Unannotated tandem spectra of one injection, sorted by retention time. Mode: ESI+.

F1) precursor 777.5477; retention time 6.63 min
strong (>30%): 777.5475
medium (5-30%): 387.2914 386.2811 636.5374 391.2738 385.2842 184.0748 392.2799 388.2844 393.2871 510.2925
weak (<5%): 390.2878

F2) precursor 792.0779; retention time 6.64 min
strong (>30%): 184.0734 792.0662
medium (5-30%): 606.5684 624.1832

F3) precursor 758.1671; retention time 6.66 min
strong (>30%): 184.0735

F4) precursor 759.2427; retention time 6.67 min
strong (>30%): 184.0732
medium (5-30%): 185.0754 125.0005

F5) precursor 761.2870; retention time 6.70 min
strong (>30%): 184.0737
medium (5-30%): 125.0012

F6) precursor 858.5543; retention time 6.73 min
strong (>30%): 799.5153 675.5250 798.5226
medium (5-30%): 674.5262 602.3105 504.3436 184.0715 653.5337 478.3206 673.5093 799.5479 282.0399 146.9836 855.8607

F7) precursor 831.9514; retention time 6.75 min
strong (>30%): 184.0736 811.6053
medium (5-30%): 810.6077 185.0772 186.0779 772.5641 810.5733 648.5618 773.6240
weak (<5%): 828.6055 828.6704

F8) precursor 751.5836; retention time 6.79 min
strong (>30%): 362.2769 361.2719 390.2763 610.5242 391.2798
medium (5-30%): 485.2852 387.2877 388.2951 733.5325 484.2832 293.3033 292.2982 203.1785 609.5254

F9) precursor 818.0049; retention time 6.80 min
strong (>30%): 810.5938 184.0735
medium (5-30%): 506.3557 524.3746 526.3354 125.0010 502.3316 675.4465
weak (<5%): 507.3608 603.5315

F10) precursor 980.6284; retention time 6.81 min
strong (>30%): 786.6006
medium (5-30%): 980.6215 184.0732

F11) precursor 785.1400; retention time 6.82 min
strong (>30%): 184.0734
medium (5-30%): 185.0774
weak (<5%): 124.9997

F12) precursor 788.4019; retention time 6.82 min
strong (>30%): 184.0736
medium (5-30%): 185.0763 125.0010
weak (<5%): 186.0770

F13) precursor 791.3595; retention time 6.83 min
strong (>30%): 184.0736 185.0763 789.6129 186.0781
medium (5-30%): 789.5939 127.0094 125.0014 606.5703 166.0610

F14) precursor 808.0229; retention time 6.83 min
strong (>30%): 184.0724 787.6028 786.5959
medium (5-30%): 184.0922 185.0803 787.6308 788.6096

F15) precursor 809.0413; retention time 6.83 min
strong (>30%): 625.5165 184.0734 749.5093
medium (5-30%): 749.5533 603.5234 788.6196 146.9819 603.5563 805.9988 787.6018
weak (<5%): 86.1006

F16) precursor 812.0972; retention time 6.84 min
strong (>30%): 184.0738
medium (5-30%): 185.0765
weak (<5%): 125.0004

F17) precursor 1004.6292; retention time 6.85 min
strong (>30%): 810.5990
medium (5-30%): 1004.6349 184.0738

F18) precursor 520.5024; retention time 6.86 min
strong (>30%): 264.2703 520.5080
medium (5-30%): 236.2370 502.4995 282.2778 252.2682
weak (<5%): 282.2620

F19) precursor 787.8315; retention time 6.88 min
strong (>30%): 184.0738 185.0758
medium (5-30%): 785.1067 125.0007 184.8564
weak (<5%): 525.3739 86.0988 184.9669

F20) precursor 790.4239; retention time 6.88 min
strong (>30%): 184.0738 787.5993 185.0766
medium (5-30%): 605.5471 186.0777 125.0006 604.5323 786.5933 525.3754
weak (<5%): 524.3660 187.0810

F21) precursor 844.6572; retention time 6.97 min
strong (>30%): 786.5999 184.0728

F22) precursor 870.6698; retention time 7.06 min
strong (>30%): 812.6160
medium (5-30%): 184.0730

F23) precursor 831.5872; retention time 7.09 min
strong (>30%): 831.5937 184.0725
medium (5-30%): 773.6308 506.3709 648.5591 772.5497 827.6113 185.0806 467.3635 773.6059 772.6301
weak (<5%): 186.0773 648.5106 86.0969

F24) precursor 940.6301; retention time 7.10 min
strong (>30%): 746.6047 940.6417
medium (5-30%): 184.0731

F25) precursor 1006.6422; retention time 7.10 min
strong (>30%): 812.6162
medium (5-30%): 1006.6448 184.0725

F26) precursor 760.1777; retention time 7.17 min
strong (>30%): 184.0735

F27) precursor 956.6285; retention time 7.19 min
strong (>30%): 762.5966
medium (5-30%): 956.6357 184.0735

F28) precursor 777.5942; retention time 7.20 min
strong (>30%): 386.2781 385.2741 392.2927 636.5427 393.2970
medium (5-30%): 509.2845 759.5507 508.2794
weak (<5%): 295.3183 308.3018 307.3007

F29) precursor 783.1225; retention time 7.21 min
strong (>30%): 184.0734 723.5450
medium (5-30%): 723.5894 599.5524 386.2807 641.5395 441.2038

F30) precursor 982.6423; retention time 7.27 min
strong (>30%): 788.6136
medium (5-30%): 982.6421 184.0750

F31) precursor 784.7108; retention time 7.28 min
strong (>30%): 184.0740
weak (<5%): 725.5540

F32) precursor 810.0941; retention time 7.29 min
strong (>30%): 184.0742 750.5689 626.5732
medium (5-30%): 625.5678 810.0983 751.5443 752.5574 807.6504 748.5587 624.5674 807.0696 125.0020
weak (<5%): 185.0811 785.6460

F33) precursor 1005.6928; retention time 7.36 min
strong (>30%): 811.6655
medium (5-30%): 1005.6927 184.0739

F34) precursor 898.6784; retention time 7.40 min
strong (>30%): 184.0742 840.6413
medium (5-30%): 848.6663 839.5866 749.5255 839.6255 839.5624 838.6185 779.5716
weak (<5%): 162.9457

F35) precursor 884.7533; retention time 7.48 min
strong (>30%): 884.7549
medium (5-30%): 826.6668 813.6852 86.0977 826.6239
weak (<5%): 826.7066 824.5539 184.0737 198.0889 824.6108 825.6511 822.6877 638.6016 184.0935

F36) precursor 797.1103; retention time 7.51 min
strong (>30%): 184.0742 603.0347 737.5661 612.5668 736.5454 797.0984
medium (5-30%): 613.5874 427.0003 613.5606 775.5792 612.5828 737.5258 737.5984 411.0485

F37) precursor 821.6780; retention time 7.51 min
strong (>30%): 762.5751 638.5822

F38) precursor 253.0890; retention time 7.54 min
strong (>30%): 195.0352 116.9686 59.0634
medium (5-30%): 253.0884 114.9532 152.9882 134.9790

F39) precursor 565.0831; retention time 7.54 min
strong (>30%): 371.0533
medium (5-30%): 195.0358 565.0809 329.0047 353.0418 268.9461 311.0063 116.9684
weak (<5%): 329.0260

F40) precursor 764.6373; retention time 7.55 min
strong (>30%): 579.5327
medium (5-30%): 184.0735
weak (<5%): 663.4454 262.2599

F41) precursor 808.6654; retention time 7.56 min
strong (>30%): 790.6528 808.6676 184.0723 628.6008
medium (5-30%): 749.5063 610.5930 264.2668 749.5539 262.2537 750.6532 625.5558 749.6113 806.0403 625.5206

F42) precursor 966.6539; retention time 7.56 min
strong (>30%): 772.6163 966.6397
medium (5-30%): 184.0721
weak (<5%): 872.6306

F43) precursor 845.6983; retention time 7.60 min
strong (>30%): 845.7054 184.0732
medium (5-30%): 787.6665 787.6218 786.5421
weak (<5%): 683.6275

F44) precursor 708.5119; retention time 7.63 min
strong (>30%): 708.5109 663.4495 607.3882
medium (5-30%): 495.2635 551.3181 607.4152 551.3472

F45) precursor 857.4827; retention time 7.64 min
strong (>30%): 857.4821 195.0352
medium (5-30%): 116.9694

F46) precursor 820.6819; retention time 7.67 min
strong (>30%): 184.0734
medium (5-30%): 813.6855 791.1157 761.6215 795.6740 125.0006 185.0805 612.6096 761.6434 637.6300
weak (<5%): 614.6307 604.5927 613.5996

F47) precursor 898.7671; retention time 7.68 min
strong (>30%): 898.7712
medium (5-30%): 184.0730
weak (<5%): 827.7074 86.0983 838.6198 198.0888 588.4336 839.5842 550.3247 868.6408 124.9992 840.6392 654.6115

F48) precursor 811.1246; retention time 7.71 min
strong (>30%): 184.0733 751.5774 627.5899
medium (5-30%): 811.1185 750.5941 125.0008 626.5850
weak (<5%): 787.6788 750.5565

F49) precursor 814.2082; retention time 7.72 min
strong (>30%): 184.0735
medium (5-30%): 795.6739

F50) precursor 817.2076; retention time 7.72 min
strong (>30%): 184.0732
medium (5-30%): 185.0785 186.0813 815.6944 798.6633

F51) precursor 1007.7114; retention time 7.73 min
strong (>30%): 813.6813
medium (5-30%): 1007.7106 184.0737

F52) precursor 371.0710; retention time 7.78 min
strong (>30%): 195.0366
medium (5-30%): 116.9673 329.0074 310.9974 184.8575 355.0705 310.9888 293.0051
weak (<5%): 134.9758

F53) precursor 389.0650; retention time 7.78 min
strong (>30%): 195.0356 116.9687
medium (5-30%): 371.0554 389.0603

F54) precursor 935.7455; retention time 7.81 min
strong (>30%): 877.6838 935.7549
medium (5-30%): 184.0729 864.6824 876.6844

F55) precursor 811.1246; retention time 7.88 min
strong (>30%): 792.6698 630.6108 264.2685
medium (5-30%): 184.0733 612.6061 648.6220 793.6770 614.6266 282.2764
weak (<5%): 252.2681

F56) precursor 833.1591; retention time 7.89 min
strong (>30%): 833.1565
medium (5-30%): 184.0730 803.6212
weak (<5%): 185.0753 630.6094 612.6086 125.0048 814.6742 814.7047 631.6228 518.3420 262.2539

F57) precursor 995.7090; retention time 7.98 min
strong (>30%): 801.6815
medium (5-30%): 995.7106 184.0726

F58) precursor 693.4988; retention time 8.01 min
strong (>30%): 693.4959 633.4694 321.2094
medium (5-30%): 377.2378

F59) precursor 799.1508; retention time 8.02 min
strong (>30%): 411.0474 217.0179 587.0444
medium (5-30%): 605.0649 184.0786 217.0324 502.3582
weak (<5%): 587.0704

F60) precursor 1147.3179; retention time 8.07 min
strong (>30%): 1147.3253
medium (5-30%): 1112.2904 371.1015 355.0684 429.0889 445.1195 372.1010 446.1180 356.0754
weak (<5%): 430.0955 341.0149 504.1051 849.6761 503.1183

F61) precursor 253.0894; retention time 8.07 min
strong (>30%): 195.0358 116.9687 59.0651
medium (5-30%): 253.0895 134.9782

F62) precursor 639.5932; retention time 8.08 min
strong (>30%): 604.5369 340.2928
medium (5-30%): 339.2891 622.5434
weak (<5%): 603.5339

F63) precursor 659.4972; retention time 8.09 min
strong (>30%): 659.4948
medium (5-30%): 197.0794
weak (<5%): 643.5291

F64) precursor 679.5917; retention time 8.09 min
strong (>30%): 679.5937 59.0641
medium (5-30%): 59.0713

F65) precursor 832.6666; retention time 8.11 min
strong (>30%): 832.6777
medium (5-30%): 184.0731 773.5123 649.5190
weak (<5%): 670.6684 652.6506 830.0017 669.6526 359.2614 651.6542 691.5973 649.5535 670.6406 669.6774

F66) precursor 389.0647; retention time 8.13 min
strong (>30%): 195.0360 116.9688
medium (5-30%): 371.0539 389.0659 134.9795

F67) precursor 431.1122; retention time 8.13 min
strong (>30%): 237.0831 195.0357
medium (5-30%): 116.9693
weak (<5%): 152.9963

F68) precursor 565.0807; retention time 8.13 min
strong (>30%): 371.0560
medium (5-30%): 195.0363 329.0081 565.0830 353.0470
weak (<5%): 310.9933

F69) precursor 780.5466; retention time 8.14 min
strong (>30%): 780.5547
medium (5-30%): 264.2698 618.6295 721.4787 600.6088 602.6308 184.0751 778.1845 597.4834 588.6104 737.5496
weak (<5%): 282.2748 597.5143 250.2537

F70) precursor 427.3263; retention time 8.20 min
strong (>30%): 427.3314 418.3217
medium (5-30%): 264.2684 162.9438
weak (<5%): 240.0337 222.0228 162.9576

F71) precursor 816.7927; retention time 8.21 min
strong (>30%): 184.0740
medium (5-30%): 185.0765 798.6920 814.1082
weak (<5%): 125.0005

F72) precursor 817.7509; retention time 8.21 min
strong (>30%): 184.0740 185.0766
medium (5-30%): 186.0782 799.6910 815.1118

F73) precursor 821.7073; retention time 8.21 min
strong (>30%): 821.7075
medium (5-30%): 762.6317 184.0730 638.6440 185.0777
weak (<5%): 817.7025 186.0835 763.5969 614.6104

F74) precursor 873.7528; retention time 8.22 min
strong (>30%): 815.6971
medium (5-30%): 184.0733

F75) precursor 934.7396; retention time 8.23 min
strong (>30%): 876.6818 841.6059 900.6825
medium (5-30%): 717.6130 841.5825 934.7501 184.0731 695.6394 837.6707

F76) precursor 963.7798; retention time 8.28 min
strong (>30%): 963.7844
medium (5-30%): 905.7135 892.7086 282.2801 866.6694
weak (<5%): 584.5109 283.2832 86.0994 198.0888 184.0740 583.5022 904.7136 756.5515 859.6603

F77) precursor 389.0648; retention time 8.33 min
strong (>30%): 195.0363 116.9689
medium (5-30%): 371.0534
weak (<5%): 389.0641 134.9794

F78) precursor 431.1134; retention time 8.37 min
strong (>30%): 237.0823 195.0360
medium (5-30%): 116.9681 134.9798

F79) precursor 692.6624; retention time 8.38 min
strong (>30%): 692.6703
medium (5-30%): 59.0659 616.5984
weak (<5%): 276.2493 675.5533

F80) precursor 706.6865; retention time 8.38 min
strong (>30%): 706.6766
medium (5-30%): 59.0639
weak (<5%): 264.2715 59.0849

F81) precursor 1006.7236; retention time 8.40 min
strong (>30%): 1006.7260 195.0358
medium (5-30%): 794.6931 812.6553 1003.5001
weak (<5%): 812.6191 812.7090 811.5941 680.6305 632.6324 264.2647 282.2827 671.6323 310.3110

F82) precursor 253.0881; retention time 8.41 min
strong (>30%): 195.0366 116.9689 59.0645
medium (5-30%): 253.0879 134.9791

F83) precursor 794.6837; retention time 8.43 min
strong (>30%): 794.6868
medium (5-30%): 264.2668 184.0740
weak (<5%): 614.6311 632.6064 614.6125 632.6490 616.6436 605.5513 589.5417 252.2693 735.5474 282.2820 250.2557

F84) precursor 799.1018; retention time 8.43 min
strong (>30%): 411.0443 217.0176 605.0732
medium (5-30%): 799.0942 587.0472 781.0739

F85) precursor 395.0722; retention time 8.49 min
strong (>30%): 201.0447 395.0764
medium (5-30%): 98.9388 140.9879
weak (<5%): 201.0661

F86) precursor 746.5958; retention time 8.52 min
strong (>30%): 746.5990
medium (5-30%): 282.2795 184.0724 605.5400 430.3317 430.3463 668.4744
weak (<5%): 184.1021 432.3605 306.2777

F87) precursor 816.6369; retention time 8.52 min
strong (>30%): 184.0725 195.0360
medium (5-30%): 185.0750
weak (<5%): 758.5753 757.5121

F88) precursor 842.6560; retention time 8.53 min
strong (>30%): 842.6628 195.0360 184.0717
medium (5-30%): 779.5963 644.5713 116.9689 779.6356 701.6713
weak (<5%): 783.5464

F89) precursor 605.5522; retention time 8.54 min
strong (>30%): 605.5502
medium (5-30%): 236.2397 237.2410 217.0178 411.0406 587.5901 279.1118 95.0868
weak (<5%): 335.1831 254.2442 411.0722 411.0247 149.1317 271.2084

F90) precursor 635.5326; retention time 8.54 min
strong (>30%): 635.5410 635.4652
medium (5-30%): 635.3331 635.6353 635.5793
weak (<5%): 635.4024

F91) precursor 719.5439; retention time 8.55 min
strong (>30%): 719.5378
medium (5-30%): 703.5612 282.2755
weak (<5%): 184.0905 701.5776 283.2838 184.0724

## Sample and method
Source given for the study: Homo sapiens/Rattus norvegicus
Method: QTOF positive mode
Dataset: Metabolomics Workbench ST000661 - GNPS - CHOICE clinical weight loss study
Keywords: Metabolomics Workbench, ST000661, MS analysis
MassIVE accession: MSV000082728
